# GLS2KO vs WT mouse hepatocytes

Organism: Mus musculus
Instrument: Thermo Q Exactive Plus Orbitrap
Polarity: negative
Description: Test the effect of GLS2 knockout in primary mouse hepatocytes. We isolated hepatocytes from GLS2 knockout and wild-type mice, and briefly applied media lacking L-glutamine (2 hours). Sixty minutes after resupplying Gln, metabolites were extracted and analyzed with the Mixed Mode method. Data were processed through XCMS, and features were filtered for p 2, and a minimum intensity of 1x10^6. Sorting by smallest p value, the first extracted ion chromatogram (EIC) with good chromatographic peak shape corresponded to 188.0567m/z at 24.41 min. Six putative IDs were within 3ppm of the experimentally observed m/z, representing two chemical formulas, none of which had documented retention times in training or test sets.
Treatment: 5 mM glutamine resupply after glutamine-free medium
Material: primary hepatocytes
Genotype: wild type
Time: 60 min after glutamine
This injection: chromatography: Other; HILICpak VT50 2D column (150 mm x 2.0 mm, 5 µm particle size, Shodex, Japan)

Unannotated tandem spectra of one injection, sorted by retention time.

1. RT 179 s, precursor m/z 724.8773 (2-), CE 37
112.986: 100
248.961: 35
316.949: 28
180.974: 16
384.936: 8

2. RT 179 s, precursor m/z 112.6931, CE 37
71.591: 100
84.991: 52
68.996: 38
50.881: 28

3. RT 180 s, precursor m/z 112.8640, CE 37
84.991: 100
68.996: 26
78.210: 22

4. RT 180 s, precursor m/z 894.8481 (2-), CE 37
112.986: 100
248.961: 20
180.973: 9
316.948: 8
384.936: 7
1490.552: 5
606.667: 4
1431.167: 4
58.105: 4

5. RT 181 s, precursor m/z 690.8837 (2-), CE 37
112.986: 100
248.961: 45
316.949: 22
384.938: 14
180.973: 8
72.415: 6
770.968: 5

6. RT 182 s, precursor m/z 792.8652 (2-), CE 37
112.986: 100
248.961: 59
316.949: 36
384.937: 18
180.974: 14
452.925: 6

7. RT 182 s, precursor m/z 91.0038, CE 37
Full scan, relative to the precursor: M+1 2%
75.158: 100
51.584: 91
73.998: 89
66.581: 79

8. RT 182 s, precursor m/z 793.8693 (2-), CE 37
112.986: 100
248.961: 51
316.949: 28
317.953: 17
180.974: 16
249.964: 16
385.941: 14
113.990: 8
384.937: 7
452.924: 5

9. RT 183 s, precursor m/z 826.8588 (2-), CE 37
112.986: 100
248.961: 28
316.949: 24
180.973: 16
384.937: 10

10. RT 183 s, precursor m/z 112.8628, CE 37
84.991: 100
77.255: 28
70.731: 23
52.096: 19

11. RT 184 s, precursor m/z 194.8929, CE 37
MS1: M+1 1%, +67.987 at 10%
126.905: 100

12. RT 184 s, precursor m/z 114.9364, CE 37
114.937: 100
95.098: 6
80.977: 6
55.991: 5

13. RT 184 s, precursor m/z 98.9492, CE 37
98.949: 100
82.954: 5
72.430: 1
54.646: 1
50.004: 1

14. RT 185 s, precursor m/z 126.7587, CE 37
126.905: 100
127.052: 1

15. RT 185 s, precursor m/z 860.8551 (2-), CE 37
112.986: 100
248.961: 53
316.949: 44
384.938: 22
180.973: 16
452.926: 10

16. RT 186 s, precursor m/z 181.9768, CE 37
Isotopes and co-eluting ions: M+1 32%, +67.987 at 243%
113.989: 100
112.986: 19
91.859: 17
61.932: 14

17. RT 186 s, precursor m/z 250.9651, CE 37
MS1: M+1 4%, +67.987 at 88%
114.990: 100
112.986: 94
217.079: 26
54.076: 18

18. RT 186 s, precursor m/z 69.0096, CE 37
68.736: 100

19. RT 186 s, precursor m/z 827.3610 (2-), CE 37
112.986: 100
248.961: 36
316.948: 21
180.974: 11

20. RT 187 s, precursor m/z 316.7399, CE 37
112.986: 100
180.974: 4

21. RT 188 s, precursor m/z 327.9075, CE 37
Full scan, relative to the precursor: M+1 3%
126.905: 100

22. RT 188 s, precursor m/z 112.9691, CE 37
70.628: 100
84.991: 52
97.382: 23
62.559: 11
108.919: 10
51.495: 10
95.820: 9
81.861: 9
78.670: 8

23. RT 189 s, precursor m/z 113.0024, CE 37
84.991: 100
88.952: 51
82.265: 50

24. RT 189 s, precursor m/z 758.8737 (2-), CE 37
112.986: 100
248.961: 31
70.630: 22
316.949: 18
384.938: 11
180.973: 9

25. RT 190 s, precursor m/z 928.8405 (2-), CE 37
112.986: 100
248.961: 42
316.949: 28
384.936: 18
180.974: 7
452.922: 7

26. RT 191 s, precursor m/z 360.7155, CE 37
360.715: 100
126.905: 54
135.078: 8
273.064: 8
249.083: 8
253.764: 8
104.113: 7
73.998: 7

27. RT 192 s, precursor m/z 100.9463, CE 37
100.946: 100

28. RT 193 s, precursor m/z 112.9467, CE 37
84.991: 100
54.205: 23
79.361: 20

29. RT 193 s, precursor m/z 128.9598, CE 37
72.141: 100
62.546: 48
118.789: 47
93.456: 42
90.401: 42
87.335: 41
82.285: 41

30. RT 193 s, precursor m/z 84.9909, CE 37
58.393: 100

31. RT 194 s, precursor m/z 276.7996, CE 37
276.800: 100
126.905: 98
63.091: 8
68.934: 7

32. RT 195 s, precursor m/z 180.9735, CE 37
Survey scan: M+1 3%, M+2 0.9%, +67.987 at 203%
112.986: 100

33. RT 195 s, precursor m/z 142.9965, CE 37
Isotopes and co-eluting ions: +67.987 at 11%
70.770: 100
75.009: 79
65.417: 15
99.770: 15
95.240: 15
52.144: 14
67.238: 14
64.491: 13

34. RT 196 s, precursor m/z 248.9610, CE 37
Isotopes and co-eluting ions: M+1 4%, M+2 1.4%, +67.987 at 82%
112.986: 100

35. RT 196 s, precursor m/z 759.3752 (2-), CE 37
112.986: 100
248.961: 36
316.949: 22
180.974: 12
384.938: 10

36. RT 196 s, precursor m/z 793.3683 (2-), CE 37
112.986: 100
248.961: 49
316.949: 32
384.937: 15
180.974: 15
452.924: 4

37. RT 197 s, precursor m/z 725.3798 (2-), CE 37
112.986: 100
248.961: 48
316.949: 31
180.973: 15
384.937: 8

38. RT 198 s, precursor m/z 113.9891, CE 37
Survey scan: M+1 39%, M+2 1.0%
88.687: 100
73.689: 89
54.441: 89

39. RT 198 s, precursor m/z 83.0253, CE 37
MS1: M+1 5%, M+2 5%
83.025: 100
54.802: 23
72.012: 23
58.582: 21
62.853: 21
51.236: 20

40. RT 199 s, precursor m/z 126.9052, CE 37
126.905: 100

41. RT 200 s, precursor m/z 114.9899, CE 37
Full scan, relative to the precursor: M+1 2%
88.108: 100
112.961: 81
84.887: 75

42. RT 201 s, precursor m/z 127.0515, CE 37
126.905: 100
127.049: 1

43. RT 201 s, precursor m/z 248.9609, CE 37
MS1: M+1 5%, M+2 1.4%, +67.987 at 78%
113.989: 100
112.986: 95
72.002: 10
217.123: 5
88.868: 5

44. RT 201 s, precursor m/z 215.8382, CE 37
215.838: 100
126.905: 43
100.124: 3
77.107: 3

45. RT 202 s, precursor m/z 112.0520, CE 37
112.052: 100
91.423: 19
108.236: 16
72.418: 15
50.137: 15
62.129: 14

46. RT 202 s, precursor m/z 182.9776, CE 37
112.986: 100
68.996: 79
114.990: 14
110.956: 9

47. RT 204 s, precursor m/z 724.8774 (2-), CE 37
112.986: 100
248.961: 49
316.949: 34
180.974: 16
384.937: 10

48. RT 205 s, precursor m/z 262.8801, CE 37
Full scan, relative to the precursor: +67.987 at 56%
126.905: 100
194.893: 21
80.045: 10
245.021: 9

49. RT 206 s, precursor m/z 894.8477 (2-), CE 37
112.986: 100
248.961: 31
316.950: 17
180.974: 12
384.938: 10

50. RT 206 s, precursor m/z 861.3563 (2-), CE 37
112.986: 100
248.961: 48
316.949: 35
384.936: 14
180.974: 12
452.923: 7

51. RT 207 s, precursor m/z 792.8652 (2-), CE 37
112.986: 100
248.961: 52
316.949: 32
180.974: 16
384.937: 14
452.925: 5

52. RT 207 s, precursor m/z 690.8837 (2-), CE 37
112.986: 100
248.961: 36
316.950: 20
180.974: 17
72.410: 7
384.936: 6
793.136: 5
185.839: 5
758.522: 4
677.762: 4

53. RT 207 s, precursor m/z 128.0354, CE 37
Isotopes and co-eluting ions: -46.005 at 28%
128.036: 100
124.811: 98
60.165: 96
52.796: 89
62.382: 86
54.391: 86
79.768: 84

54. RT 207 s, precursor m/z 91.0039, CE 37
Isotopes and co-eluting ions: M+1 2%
70.774: 100
84.560: 11
73.383: 11
84.553: 11
59.087: 10
81.230: 10

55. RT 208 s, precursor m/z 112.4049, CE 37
52.730: 100
104.915: 91
90.931: 88
50.551: 79

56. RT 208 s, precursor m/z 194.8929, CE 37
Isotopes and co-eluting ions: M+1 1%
126.905: 100

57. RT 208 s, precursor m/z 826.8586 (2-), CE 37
112.986: 100
248.961: 29
316.950: 17
180.974: 12
384.936: 7

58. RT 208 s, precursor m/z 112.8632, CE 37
84.991: 100
55.522: 33
67.827: 23
91.191: 23
63.927: 23
101.524: 23
62.962: 23
58.127: 22

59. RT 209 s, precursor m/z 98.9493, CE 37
98.949: 100
82.954: 4
97.382: 2
53.221: 1
53.083: 1

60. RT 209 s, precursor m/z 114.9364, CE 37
114.937: 100
100.021: 7
90.946: 7
61.575: 6
111.293: 6

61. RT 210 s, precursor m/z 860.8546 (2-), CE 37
112.986: 100
248.961: 58
316.949: 44
384.938: 19
180.974: 17
452.925: 9

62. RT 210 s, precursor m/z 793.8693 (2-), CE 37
112.986: 100
248.962: 38
316.949: 24
113.990: 15
180.974: 14
249.965: 11
384.937: 9
317.952: 9
72.415: 4

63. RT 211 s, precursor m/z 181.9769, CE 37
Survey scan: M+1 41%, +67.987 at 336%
113.989: 100
112.986: 24
100.198: 17
99.623: 16
144.370: 15
79.797: 15
111.015: 14
95.249: 14
95.655: 13

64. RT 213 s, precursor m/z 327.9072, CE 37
126.905: 100
148.962: 6
75.662: 5
79.321: 5
58.841: 5
238.490: 4
166.735: 4
135.332: 4

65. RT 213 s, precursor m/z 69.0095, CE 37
69.009: 100
69.154: 71

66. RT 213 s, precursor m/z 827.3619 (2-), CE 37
112.986: 100
248.961: 32
316.950: 18
70.627: 15
180.974: 13
384.936: 11
452.925: 7

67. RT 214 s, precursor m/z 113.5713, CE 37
63.293: 100
84.991: 87

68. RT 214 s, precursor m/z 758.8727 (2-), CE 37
112.986: 100
248.961: 30
316.950: 21
384.937: 8
70.631: 8
180.974: 7
70.627: 7

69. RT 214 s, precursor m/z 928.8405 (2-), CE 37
112.986: 100
248.961: 39
316.949: 29
384.937: 18
180.973: 12
452.925: 9
520.912: 6

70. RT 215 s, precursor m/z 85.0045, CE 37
85.005: 100
64.270: 15
56.645: 15
56.914: 15
55.228: 14
69.782: 14

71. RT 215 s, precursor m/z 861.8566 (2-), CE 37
112.986: 100
248.961: 34
316.949: 30
317.953: 16
384.939: 14
180.974: 14
113.989: 6
249.965: 5

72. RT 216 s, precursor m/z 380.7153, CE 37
126.905: 100
380.715: 14

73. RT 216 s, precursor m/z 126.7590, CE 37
126.905: 100

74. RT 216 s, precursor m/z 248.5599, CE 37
112.986: 100

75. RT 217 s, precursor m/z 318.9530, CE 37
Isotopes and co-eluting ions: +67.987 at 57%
112.986: 100
114.990: 88
73.040: 16
63.938: 12
191.891: 10
249.141: 10
50.910: 9

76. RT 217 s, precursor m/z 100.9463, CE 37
100.947: 100
70.971: 25
97.778: 4
76.352: 4
85.769: 4
62.148: 3
71.324: 3
79.417: 3

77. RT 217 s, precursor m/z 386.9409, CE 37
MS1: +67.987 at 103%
112.986: 100
114.990: 32
262.498: 10
132.549: 10
65.809: 9
348.638: 9
72.608: 8
170.302: 8
83.543: 8

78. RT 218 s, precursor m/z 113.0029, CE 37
84.991: 100
72.721: 62
104.871: 51
65.006: 49
71.120: 39

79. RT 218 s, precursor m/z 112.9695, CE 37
84.991: 100
103.931: 62
72.510: 59
60.348: 59
83.365: 58
53.914: 54

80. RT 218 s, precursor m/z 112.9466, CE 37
84.991: 100
68.996: 10

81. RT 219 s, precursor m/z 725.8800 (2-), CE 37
112.986: 100
248.961: 40
316.948: 25
249.965: 17
113.989: 11
180.973: 11
317.953: 11
181.976: 5
72.389: 4
384.938: 4

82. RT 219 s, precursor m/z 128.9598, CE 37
73.602: 100
83.829: 75
112.185: 74
68.577: 70
60.908: 68
102.046: 65
67.122: 64

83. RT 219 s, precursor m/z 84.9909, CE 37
58.112: 100
76.543: 99

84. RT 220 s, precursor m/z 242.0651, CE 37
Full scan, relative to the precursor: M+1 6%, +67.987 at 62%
102.056: 100
174.078: 31
170.045: 22
142.853: 18
105.130: 17
74.906: 15

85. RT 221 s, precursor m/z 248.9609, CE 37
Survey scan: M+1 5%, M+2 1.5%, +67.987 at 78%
112.986: 100

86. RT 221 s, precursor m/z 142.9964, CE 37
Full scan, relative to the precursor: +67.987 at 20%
70.769: 100
75.009: 82
97.389: 36
99.794: 17
88.382: 17
126.617: 16
98.137: 15
50.231: 15

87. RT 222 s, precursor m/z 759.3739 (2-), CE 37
112.986: 100
248.961: 49
316.949: 23
180.973: 15
384.939: 10
452.923: 5

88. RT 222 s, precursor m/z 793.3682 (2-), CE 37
112.986: 100
248.961: 61
316.949: 37
180.974: 18
384.937: 18
452.924: 6

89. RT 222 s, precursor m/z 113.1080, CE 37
84.991: 100
73.036: 35
52.912: 23

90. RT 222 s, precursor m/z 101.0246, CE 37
87.780: 100

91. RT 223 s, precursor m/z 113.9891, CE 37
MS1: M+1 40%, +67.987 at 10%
74.581: 100
100.653: 96
110.372: 91
55.054: 83
53.918: 80

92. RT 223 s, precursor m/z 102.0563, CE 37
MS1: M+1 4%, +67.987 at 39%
50.021: 100
52.718: 89
70.338: 79

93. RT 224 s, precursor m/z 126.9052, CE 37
126.905: 100

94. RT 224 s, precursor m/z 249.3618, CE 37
112.986: 100

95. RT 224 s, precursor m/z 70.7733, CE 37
68.068: 100
62.822: 100
65.574: 92

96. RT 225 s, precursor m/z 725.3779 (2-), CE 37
112.986: 100
248.961: 56
316.949: 30
180.974: 15
384.938: 11

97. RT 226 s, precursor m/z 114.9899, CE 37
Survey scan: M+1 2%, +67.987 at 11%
87.625: 100
70.346: 90

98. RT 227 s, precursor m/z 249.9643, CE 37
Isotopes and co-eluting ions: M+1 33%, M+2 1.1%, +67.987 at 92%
113.989: 100
112.986: 97
71.262: 9
71.258: 9
88.660: 5
230.608: 4
50.167: 4
73.686: 4

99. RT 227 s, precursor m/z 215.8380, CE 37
215.838: 100
126.905: 56
83.500: 3
65.984: 3
176.265: 3
109.308: 3
68.477: 3

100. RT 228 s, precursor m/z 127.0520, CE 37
126.905: 100
127.050: 1

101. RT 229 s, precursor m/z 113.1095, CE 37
84.991: 100
72.718: 34
59.352: 18
64.810: 17
108.914: 17

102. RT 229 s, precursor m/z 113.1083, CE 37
84.991: 100
97.813: 29
52.784: 27
51.812: 27
92.184: 27
97.740: 23

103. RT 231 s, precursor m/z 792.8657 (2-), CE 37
112.986: 100
248.961: 41
316.949: 29
384.937: 16
180.973: 13
452.922: 5

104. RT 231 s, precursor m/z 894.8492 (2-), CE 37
112.986: 100
248.961: 25
316.948: 15
180.974: 12
384.938: 7

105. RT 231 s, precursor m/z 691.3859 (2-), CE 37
112.986: 100
248.962: 44
316.949: 23
180.974: 15
384.937: 5
452.923: 4

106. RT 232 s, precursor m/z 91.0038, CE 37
78.005: 100

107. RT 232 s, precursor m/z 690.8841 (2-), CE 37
112.986: 100
248.961: 44
316.948: 28
180.974: 17
384.937: 6
452.922: 5

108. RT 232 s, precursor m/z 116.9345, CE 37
116.935: 100
88.861: 12
65.972: 11
83.893: 11
53.005: 10

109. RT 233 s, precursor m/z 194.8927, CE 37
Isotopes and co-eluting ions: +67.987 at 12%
126.905: 100
70.772: 5

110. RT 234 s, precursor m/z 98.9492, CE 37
98.949: 100
97.382: 4
82.954: 4
68.958: 1

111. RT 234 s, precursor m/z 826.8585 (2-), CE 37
112.986: 100
248.962: 34
316.949: 27
180.974: 12
384.937: 11
452.921: 4

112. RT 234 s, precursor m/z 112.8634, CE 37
84.991: 100
110.948: 43
93.786: 41

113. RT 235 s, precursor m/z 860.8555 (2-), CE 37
112.986: 100
248.961: 50
316.949: 45
384.937: 18
180.973: 14
452.924: 10

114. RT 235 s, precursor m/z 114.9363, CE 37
114.937: 100
52.475: 5
75.035: 5

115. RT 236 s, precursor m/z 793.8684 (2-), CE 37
112.986: 100
248.962: 39
316.949: 24
317.952: 15
249.964: 12
180.974: 12
113.989: 11
72.411: 5

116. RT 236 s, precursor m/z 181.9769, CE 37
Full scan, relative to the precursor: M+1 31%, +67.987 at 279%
113.989: 100
112.986: 25
127.123: 12
74.078: 11

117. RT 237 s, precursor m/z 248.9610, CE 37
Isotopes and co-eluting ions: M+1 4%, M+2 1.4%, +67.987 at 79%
112.986: 100
114.990: 67
82.786: 10
73.833: 10
66.413: 9
112.734: 9
72.237: 9

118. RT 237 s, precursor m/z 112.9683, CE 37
84.991: 100
97.381: 83
68.996: 53
74.198: 47
64.177: 42
98.133: 39
